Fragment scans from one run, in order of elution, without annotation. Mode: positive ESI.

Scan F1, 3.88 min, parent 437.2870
above 50% of base peak: [437.285]
below 15%: [175.036 234.078 241.160 281.137 375.152 377.225 417.247 435.234 435.271]

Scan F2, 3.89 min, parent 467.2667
above 50% of base peak: [467.268]
15-50%: [225.109 465.246]
below 15%: [167.067 251.122 265.147 267.154 305.176 351.181 413.211]

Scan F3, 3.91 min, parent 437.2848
above 50% of base peak: [437.285]
15-50%: [435.267]
below 15%: [130.097 143.111 181.049 233.112 392.252 418.306 435.196 435.230]

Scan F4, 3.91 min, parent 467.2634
above 50% of base peak: [465.250]
15-50%: [209.159 249.149 251.125 252.157 263.162 265.144 309.166 365.197 367.211]

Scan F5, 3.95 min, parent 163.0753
above 50% of base peak: [163.073]
15-50%: [105.031 121.053 131.048]
below 15%: [106.035 121.094 147.046]

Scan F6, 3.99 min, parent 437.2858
above 50% of base peak: [437.288]
15-50%: [435.268]
below 15%: [161.099 167.074 209.088 239.202 253.139 291.193 417.247 419.279]

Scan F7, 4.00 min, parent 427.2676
above 50% of base peak: [427.265]
15-50%: [197.120]
below 15%: [93.070 125.093 165.092 190.117 210.157 211.148 226.141 425.295]

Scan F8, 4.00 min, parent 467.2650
above 50% of base peak: [467.263]
15-50%: [251.126 465.247 465.287]
below 15%: [127.076 129.056 163.117 163.146 183.095 452.274]

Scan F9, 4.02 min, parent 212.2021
above 50% of base peak: [212.204]
15-50%: [105.034 135.083 135.114 149.064 193.157]
below 15%: [127.151 131.074 139.114 141.085]

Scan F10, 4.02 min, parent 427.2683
above 50% of base peak: [427.266]
15-50%: [139.076 143.104 175.136 232.137 239.121 393.231 395.272 425.247 425.297]

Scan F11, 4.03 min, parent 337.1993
above 50% of base peak: [337.196]
15-50%: [335.222]
below 15%: [153.131 156.082 176.069 200.130 235.165 293.217 319.291 321.170]

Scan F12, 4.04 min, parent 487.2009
above 50% of base peak: [325.143]
15-50%: [326.143]
below 15%: [99.039 161.102 177.059 191.071 261.109 293.124 326.162 485.272]

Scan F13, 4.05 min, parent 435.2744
above 50% of base peak: [435.277]
15-50%: [433.272]
below 15%: [167.106 177.095 207.066 245.143 275.179 333.201 401.224 433.219]

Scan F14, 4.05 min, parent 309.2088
above 50% of base peak: [309.213]
15-50%: [125.085 166.146 168.138 181.129 205.127 262.122 291.206 296.078 297.143]

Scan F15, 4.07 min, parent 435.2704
above 50% of base peak: [245.143 433.230 433.259]
15-50%: [133.104 167.069 351.196 399.243 401.224 417.277 419.287]

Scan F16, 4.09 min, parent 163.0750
above 50% of base peak: [163.077]
15-50%: [105.033]
below 15%: [91.052 103.052 123.002 131.049]

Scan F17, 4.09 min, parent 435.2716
above 50% of base peak: [435.271]
15-50%: [433.255]
below 15%: [193.085 201.128 209.082 261.112 265.142 335.185 417.267 433.217]

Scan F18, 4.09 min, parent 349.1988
above 50% of base peak: [349.197]
below 15%: [99.044 127.112 187.106 213.117 251.182 267.157 283.085 329.221 347.226]

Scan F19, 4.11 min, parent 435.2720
above 50% of base peak: [435.272]
below 15%: [161.101 202.090 225.129 261.114 309.141 319.149 320.159 433.231 433.268]

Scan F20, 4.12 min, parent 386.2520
above 50% of base peak: [181.048 189.116 191.072 367.261]
15-50%: [161.061 207.106 253.191 266.251 273.196 351.256]

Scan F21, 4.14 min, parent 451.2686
above 50% of base peak: [451.267]
15-50%: [449.248]
below 15%: [167.072 233.106 249.144 251.120 293.132 309.165 310.162 415.249]

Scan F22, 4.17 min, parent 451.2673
above 50% of base peak: [451.265]
below 15%: [133.065 137.061 175.109 309.171 335.176 338.111 351.220 433.248 449.250]

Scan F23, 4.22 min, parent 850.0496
above 50% of base peak: [808.007]
15-50%: [850.053]
below 15%: [207.064 311.145 319.943 435.275 543.954 655.973 676.000 808.998]

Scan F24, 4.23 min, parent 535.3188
above 50% of base peak: [535.318]
15-50%: [327.117 333.215 417.222 517.315 533.296]
below 15%: [225.152 329.175 472.262 519.269]

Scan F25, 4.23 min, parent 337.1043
above 50% of base peak: [337.109]
15-50%: [192.146 318.250 335.174 335.220]
below 15%: [143.101 162.064 193.126 215.135 229.194]

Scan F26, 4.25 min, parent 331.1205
above 50% of base peak: [331.121]
15-50%: [107.075 124.094 128.149 139.117 167.069 169.063 175.115 229.127 309.165]

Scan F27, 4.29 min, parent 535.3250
above 50% of base peak: [535.319]
15-50%: [533.286]
below 15%: [283.139 308.225 309.163 335.185 337.099 419.241 431.285 475.267]

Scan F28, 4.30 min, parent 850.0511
above 50% of base peak: [807.996]
15-50%: [675.979 809.004 850.055]
below 15%: [129.069 137.056 182.089 207.066 431.933 450.260]

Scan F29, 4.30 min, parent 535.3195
above 50% of base peak: [535.323]
15-50%: [533.305]
below 15%: [138.068 207.139 293.206 317.173 319.145 335.176 335.223 533.262]

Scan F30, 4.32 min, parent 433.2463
above 50% of base peak: [227.126 245.138 415.229]
15-50%: [171.101 173.117 228.130 246.138 278.182 397.217 431.242]

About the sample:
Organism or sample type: Homo sapiens
Acquired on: maXis
Preparation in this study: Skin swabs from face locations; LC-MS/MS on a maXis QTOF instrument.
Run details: time: day 1, 4 hours after first use; material: facial skin swab; treatment: Colgate facial cleanser
Title: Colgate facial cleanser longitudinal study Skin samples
